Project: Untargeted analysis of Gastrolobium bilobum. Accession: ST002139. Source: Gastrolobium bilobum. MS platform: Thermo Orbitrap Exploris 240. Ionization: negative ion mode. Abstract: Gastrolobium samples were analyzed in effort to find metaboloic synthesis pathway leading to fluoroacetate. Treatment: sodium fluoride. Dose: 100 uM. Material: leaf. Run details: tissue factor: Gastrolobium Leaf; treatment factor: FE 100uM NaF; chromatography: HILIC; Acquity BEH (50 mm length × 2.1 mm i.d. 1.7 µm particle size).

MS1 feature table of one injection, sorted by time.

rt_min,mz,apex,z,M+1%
0.24,164.900,3.4e5,-,-
0.24,336.920,1.6e5,-,-
0.24,327.181,1.6e5,1,23
0.24,167.837,1.2e5,-,-
0.24,159.103,9.2e4,-,-
0.24,536.986,8.4e4,-,-
0.24,371.099,8.3e4,-,-
0.24,333.119,8.2e4,-,-
0.24,126.905,3.5e5,-,-
0.24,323.183,2.3e5,-,-
0.24,254.176,2.3e5,-,-
0.24,272.187,2.2e5,-,-
0.24,513.216,1.9e5,-,-
0.24,313.165,1.8e5,1,22
0.24,345.083,1.4e5,-,-
0.24,338.916,1.2e5,-,-
0.24,503.250,8.9e4,-,-
0.24,353.216,8.2e4,-,-
0.24,153.869,7.8e4,-,-
0.24,202.073,5.8e4,-,-
0.25,227.093,5.6e5,1,12
0.25,499.201,2.1e5,-,-
0.25,503.213,1.4e5,-,-
0.25,241.899,1.1e5,-,-
0.25,68.002,9.5e4,-,-
0.25,296.164,9.2e4,-,-
0.25,259.816,9.0e4,-,-
0.25,153.019,8.8e4,-,-
0.25,196.025,7.3e4,-,-
0.25,224.803,3.7e5,-,-
0.25,255.822,3.3e5,-,-
0.25,199.805,3.2e5,-,-
0.25,291.156,2.1e5,-,-
0.25,226.801,2.1e5,-,-
0.25,273.043,2.0e5,-,-
0.25,316.739,1.5e5,-,-
0.25,485.185,1.1e5,-,-
0.25,290.088,9.1e4,-,-
0.25,410.162,8.5e4,-,-
0.25,201.802,7.5e4,-,-
0.25,417.211,5.7e4,-,-
0.25,146.035,5.7e4,-,-
0.25,155.866,5.6e4,-,-
0.25,195.811,5.8e5,-,-
0.25,347.244,5.8e5,1,21
0.25,171.066,5.4e5,1,9
0.25,329.233,3.4e5,-,-
0.25,257.819,2.7e5,-,-
0.25,517.229,1.8e5,-,-
0.25,241.106,1.7e5,-,-
0.25,330.041,1.5e5,-,-
0.25,286.051,1.4e5,-,-
0.25,365.195,1.2e5,-,-
0.25,222.830,5.4e4,-,-
0.25,457.206,3.8e5,-,-
0.25,468.077,3.2e5,-,-
0.25,470.075,1.8e5,-,-
0.25,443.138,1.7e5,-,-
0.25,213.964,1.7e5,-,-
0.25,506.051,1.7e5,-,-
0.25,240.161,1.7e5,-,-
0.25,127.113,1.7e5,-,-
0.25,273.171,1.5e5,-,-
0.25,271.001,1.3e5,-,-
0.25,272.999,1.3e5,-,-
0.25,168.963,1.2e5,-,-
0.25,433.109,9.7e4,-,-
0.25,213.077,7.7e4,-,-
0.25,289.166,7.0e4,-,-
0.25,231.925,6.7e4,-,-
0.26,189.077,5.1e5,-,-
0.26,256.113,3.9e5,-,-
0.26,283.111,3.1e5,-,-
0.26,251.016,2.1e5,-,-
0.26,426.135,1.8e5,-,-
0.26,385.076,1.3e5,-,-
0.26,428.190,1.0e5,-,-
0.26,353.161,9.8e4,-,-
0.26,234.110,9.4e4,-,-
0.26,460.128,6.6e4,-,-
0.26,213.041,6.5e4,-,-
0.26,177.040,5.6e4,-,-
0.26,214.145,5.3e5,-,-
0.26,315.181,3.8e5,-,-
0.26,301.166,3.1e5,-,-
0.26,361.223,2.3e5,1,40
0.26,68.996,1.6e5,-,-
0.26,239.129,1.2e5,-,-
0.26,281.142,9.1e4,-,-
0.26,285.134,8.9e4,-,-
0.26,367.176,7.2e4,-,-
0.26,223.997,5.6e4,-,-
0.26,271.082,6.2e5,1,15
0.26,397.185,5.9e5,-,-
0.26,225.113,5.9e5,1,12
0.26,433.202,5.3e5,-,-
0.26,307.059,5.2e5,1,19
0.26,459.187,3.0e5,-,-
0.26,270.020,2.2e5,-,-
0.26,275.150,2.1e5,-,-
0.26,276.994,2.0e5,-,-
0.26,371.171,1.7e5,-,-
0.26,223.074,1.5e5,-,-
0.26,271.155,1.4e5,-,-
0.26,328.026,1.4e5,-,-
0.26,357.192,1.3e5,-,-
0.26,288.109,1.2e5,-,-
0.26,306.014,1.2e5,-,-
0.26,305.216,1.2e5,-,-
0.26,348.058,7.6e4,-,-
0.26,317.088,7.4e4,-,-
0.26,226.145,5.9e4,-,-
0.26,358.078,5.6e5,-,-
0.26,325.129,4.8e5,-,-
0.26,429.122,4.1e5,-,-
0.26,272.075,3.2e5,-,-
0.26,179.035,2.9e5,-,-
0.26,277.184,2.4e5,-,-
0.26,143.108,2.4e5,-,-
0.26,361.114,2.1e5,-,-
0.26,213.113,1.9e5,-,-
0.26,125.097,1.8e5,-,-
0.26,165.019,1.8e5,-,-
0.26,304.013,1.8e5,-,-
0.26,257.140,1.6e5,-,-
0.26,199.097,1.6e5,-,-
0.26,248.107,1.5e5,-,-
0.26,163.025,1.4e5,-,-
0.26,291.200,1.3e5,-,-
0.26,288.049,1.3e5,-,-
0.26,227.055,1.2e5,-,-
0.26,241.145,1.2e5,-,-
0.26,327.145,8.6e4,-,-
0.26,273.135,7.0e4,-,-
0.26,257.103,7.0e4,-,-
0.26,283.155,6.8e4,-,-
0.26,177.019,5.4e4,-,-
0.27,407.156,4.4e5,-,-
0.27,438.177,4.2e5,-,-
0.27,137.024,3.8e5,-,-
0.27,117.019,3.5e5,-,-
0.27,169.014,2.3e5,-,-
0.27,99.009,2.2e5,-,-
0.27,243.124,1.9e5,-,-
0.27,383.170,1.7e5,-,-
0.27,227.129,1.6e5,-,-
0.27,72.993,1.5e5,-,-
0.27,364.010,1.4e5,-,-
0.27,257.025,1.4e5,-,-
0.27,201.077,1.4e5,-,-
0.27,115.004,1.3e5,-,-
0.27,183.066,6.7e4,-,-
0.27,111.009,6.2e4,-,-
0.27,196.062,5.5e5,-,-
0.27,211.134,4.0e5,-,-
0.27,186.114,3.8e5,-,-
0.27,159.066,3.4e5,-,-
0.27,333.044,2.9e5,-,-
0.27,393.141,2.3e5,-,-
0.27,291.105,2.2e5,-,-
0.27,129.092,1.8e5,-,-
0.27,219.051,1.6e5,-,-
0.27,360.094,1.5e5,-,-
0.27,283.082,1.4e5,-,-
0.27,229.108,1.2e5,-,-
0.27,197.082,1.2e5,-,-
0.27,227.060,1.0e5,-,-
0.27,321.167,9.0e4,-,-
0.27,199.061,7.8e4,-,-
0.27,227.093,3.8e5,-,-
0.27,269.131,3.5e5,-,-
0.27,449.226,3.4e5,-,-
0.27,369.121,2.7e5,-,-
0.27,294.047,2.4e5,-,-
0.27,338.157,2.1e5,-,-
0.27,381.195,1.5e5,-,-
0.27,323.116,1.2e5,-,-
0.27,93.021,1.2e5,-,-
0.27,145.087,7.3e4,-,-
0.27,184.984,7.0e4,-,-
0.27,399.133,6.4e5,-,-
0.27,439.194,1.1e5,-,-
0.27,341.164,1.0e5,-,-
0.27,170.046,7.6e4,-,-
0.27,373.001,7.5e4,-,-
0.27,345.982,6.9e4,-,-
0.27,79.958,5.2e4,-,-
0.28,277.123,5.9e5,-,-
0.28,279.011,3.8e5,-,-
0.28,243.009,3.2e5,-,-
0.28,471.220,2.9e5,-,-
0.28,205.035,2.8e5,-,-
0.28,313.100,2.5e5,-,-
0.28,254.015,2.1e5,-,-
0.28,142.999,1.8e5,-,-
0.28,339.021,1.7e5,-,-
0.28,287.002,1.6e5,-,-
0.28,315.096,1.1e5,-,-
0.28,256.086,1.0e5,-,-
0.28,213.917,8.7e4,-,-
0.28,158.847,6.7e4,-,-
0.28,224.803,6.5e4,-,-
0.28,191.855,6.1e5,-,-
0.28,212.885,4.8e5,-,-
0.28,224.909,2.8e5,-,-
0.28,391.116,2.5e5,-,-
0.28,278.068,2.4e5,-,-
0.28,239.904,2.1e5,-,-
0.28,155.874,1.7e5,-,-
0.28,195.906,1.6e5,-,-
0.28,261.078,1.4e5,-,-
0.28,188.895,1.2e5,-,-
0.28,159.887,1.1e5,-,-
0.28,157.872,1.1e5,-,-
0.28,199.007,9.8e4,-,-
0.28,435.188,8.4e4,-,-
0.28,242.899,7.9e4,-,-
0.28,88.004,5.8e4,-,-
0.28,243.899,5.7e5,-,-
0.28,82.954,4.3e5,-,-
0.28,185.866,3.2e5,-,-
0.28,136.863,3.0e5,-,-
0.28,245.895,2.3e5,-,-
0.28,206.042,2.3e5,-,-
0.28,168.887,2.1e5,-,-
0.28,240.902,1.7e5,-,-
0.28,143.046,1.5e5,-,-
0.28,189.932,1.4e5,-,-
0.28,361.084,1.3e5,-,-
0.28,143.865,1.3e5,-,-
0.28,336.859,1.0e5,-,-
0.28,138.860,6.8e4,-,-
0.28,210.867,6.6e4,-,-
0.28,341.836,5.7e4,-,-
0.28,377.070,2.8e5,-,-
0.28,141.868,2.4e5,-,-
0.28,197.890,2.1e5,-,-
0.28,102.949,1.2e5,-,-
0.28,213.883,1.1e5,-,-
0.28,299.054,9.1e4,-,-
0.28,170.884,8.6e4,-,-
0.28,207.077,8.4e4,-,-
0.28,356.011,7.0e4,-,-
0.28,122.894,5.9e4,-,-
0.29,164.836,2.8e5,-,-
0.29,347.039,2.2e5,-,-
0.29,180.900,1.5e5,-,-
0.29,559.312,1.1e5,-,-
0.29,265.877,8.3e4,-,-
0.29,256.971,7.4e4,-,-
0.29,159.879,6.4e4,-,-
0.29,576.303,5.6e4,-,-
0.29,84.951,4.7e5,-,-
0.29,167.932,4.5e5,-,-
0.29,346.017,1.3e5,-,-
0.29,169.929,1.3e5,-,-
0.29,339.838,1.3e5,-,-
0.29,145.950,1.1e5,-,-
0.29,386.841,1.1e5,-,-
0.29,204.003,9.1e4,-,-
0.29,170.871,7.6e4,-,-
0.29,340.836,5.4e4,-,-
0.29,301.090,9.4e4,-,-
0.29,275.906,7.5e4,-,-
0.29,165.023,7.0e4,-,-
0.29,346.114,6.4e4,-,-
0.29,352.088,6.3e4,-,-
0.29,267.120,9.0e4,-,-
0.30,329.125,8.2e4,-,-
0.30,175.981,7.4e4,-,-
0.30,183.037,6.2e4,-,-
0.30,182.897,5.6e4,-,-
0.30,172.868,5.3e4,-,-
0.30,199.981,1.5e5,-,-
0.30,71.014,1.5e5,-,-
0.30,237.077,8.0e4,-,-
0.30,119.947,5.5e4,-,-
0.31,250.093,5.2e4,-,-
0.31,394.056,2.4e5,1,14
0.31,171.947,8.4e4,-,-
0.31,118.924,7.2e4,-,-
0.31,229.901,6.8e4,-,-
0.31,197.963,1.4e5,-,-
0.31,188.942,7.1e4,-,-
0.31,223.909,5.5e4,-,-
0.32,188.101,1.4e5,-,-
0.32,233.936,1.1e5,-,-
0.32,136.892,5.9e4,-,-
0.32,146.923,5.8e4,-,-
0.32,134.895,1.9e5,-,-
0.32,129.936,1.7e5,-,-
0.32,373.114,6.7e4,-,-
0.32,207.051,6.3e4,-,-
0.32,177.903,6.0e4,-,-
0.32,219.051,1.9e5,-,-
0.32,258.916,1.4e5,-,-
0.32,343.213,1.4e5,1,25
0.32,287.023,9.4e4,-,-
0.32,99.926,8.0e4,-,-
0.32,101.941,5.7e4,-,-
0.32,173.926,3.8e5,-,-
0.32,184.062,2.1e5,-,-
0.32,236.041,9.0e4,-,-
0.32,236.953,6.7e4,-,-
0.32,403.065,6.5e4,-,-
0.33,229.937,3.1e5,-,-
0.33,116.929,2.3e5,-,-
0.33,209.022,9.7e4,-,-
0.33,98.939,9.4e4,-,-
0.33,142.929,7.6e4,-,-
0.33,383.190,5.9e4,-,-
0.33,171.012,5.2e4,-,-
0.33,352.068,3.7e5,1,29
0.33,254.052,1.8e5,-,-
0.33,201.077,6.7e4,-,-
0.33,339.200,6.2e4,-,-
0.33,187.942,5.8e5,-,-
0.33,335.077,3.5e5,-,-
0.33,145.924,2.1e5,1,14
0.33,325.049,1.6e5,-,-
0.33,227.033,1.6e5,-,-
0.33,237.062,1.6e5,-,-
0.33,297.138,1.6e5,-,-
0.33,213.879,1.1e5,-,-
0.33,390.104,7.9e4,-,-
0.33,87.009,6.2e4,-,-
0.33,335.891,5.7e4,-,-
0.33,327.046,5.3e4,-,-
0.33,115.004,6.5e5,-,-
0.33,232.931,6.2e5,-,-
0.33,175.061,5.1e5,-,-
0.33,93.008,4.1e5,-,-
0.33,299.090,2.6e5,1,24
0.33,325.184,1.7e5,1,21
0.33,101.934,1.7e5,-,-
0.33,194.906,1.5e5,-,-
0.33,208.986,1.0e5,-,-
0.33,258.991,9.0e4,-,-
0.33,357.059,8.2e4,-,-
0.33,244.044,6.9e4,-,-
0.33,273.007,5.6e4,-,-
0.33,305.049,5.6e4,-,-
0.33,293.176,5.5e4,-,-
0.34,233.930,1.9e5,-,-
0.34,66.010,7.9e4,-,-
0.34,361.089,7.5e4,-,-
0.34,350.052,7.4e4,-,-
0.34,309.119,5.3e5,1,25
0.34,311.169,2.1e5,1,24
0.34,510.089,7.9e4,-,-
0.34,336.081,6.4e4,-,-
0.34,249.942,5.9e4,-,-
0.34,57.976,5.7e4,-,-
0.34,91.024,5.3e4,-,-
0.34,117.056,3.7e5,-,-
0.34,199.978,1.7e5,-,-
0.34,216.981,9.2e4,-,-
0.34,181.014,8.7e4,-,-
0.34,164.035,6.6e4,-,-
0.34,146.035,5.4e4,-,-
0.34,176.065,5.2e4,-,-
0.34,377.107,1.2e5,-,-
0.35,91.000,2.9e5,-,-
0.35,297.153,1.1e5,-,-
0.35,349.867,5.9e4,-,-
0.35,137.036,2.7e5,1,8
0.35,389.124,2.6e5,1,22
0.35,447.093,2.3e5,1,24
0.35,97.066,9.2e4,-,-
0.35,308.092,8.8e4,-,-
0.35,340.119,6.5e4,-,-
0.35,241.989,5.7e4,-,-
0.35,228.994,3.6e5,-,-
0.35,299.919,1.1e5,-,-
0.35,405.169,1.1e5,-,-
0.35,452.120,5.3e4,-,-
0.36,432.187,5.8e5,1,23
0.36,415.198,4.6e5,1,23
0.36,157.051,3.7e5,-,-
0.36,268.031,1.7e5,-,-
0.36,319.028,9.7e4,-,-
0.36,173.009,1.1e5,-,-
0.36,483.185,8.5e4,1,28
0.36,200.020,7.3e4,-,-
0.36,241.012,7.7e4,-,-
0.36,314.013,1.3e5,-,-
0.36,175.981,7.8e4,-,-
0.37,167.054,6.9e4,-,-
0.37,100.934,6.6e5,-,-
0.37,93.008,3.9e5,-,-
0.37,431.192,1.5e5,-,-
0.37,169.834,1.2e5,-,-
0.37,167.837,9.7e4,-,-
0.37,143.035,5.6e4,-,-
0.37,115.004,5.9e5,-,-
0.37,407.184,1.4e5,-,-
0.37,101.061,1.1e5,-,-
0.37,230.028,1.1e5,-,-
0.37,485.201,1.1e5,1,30
0.37,213.038,5.9e4,-,-
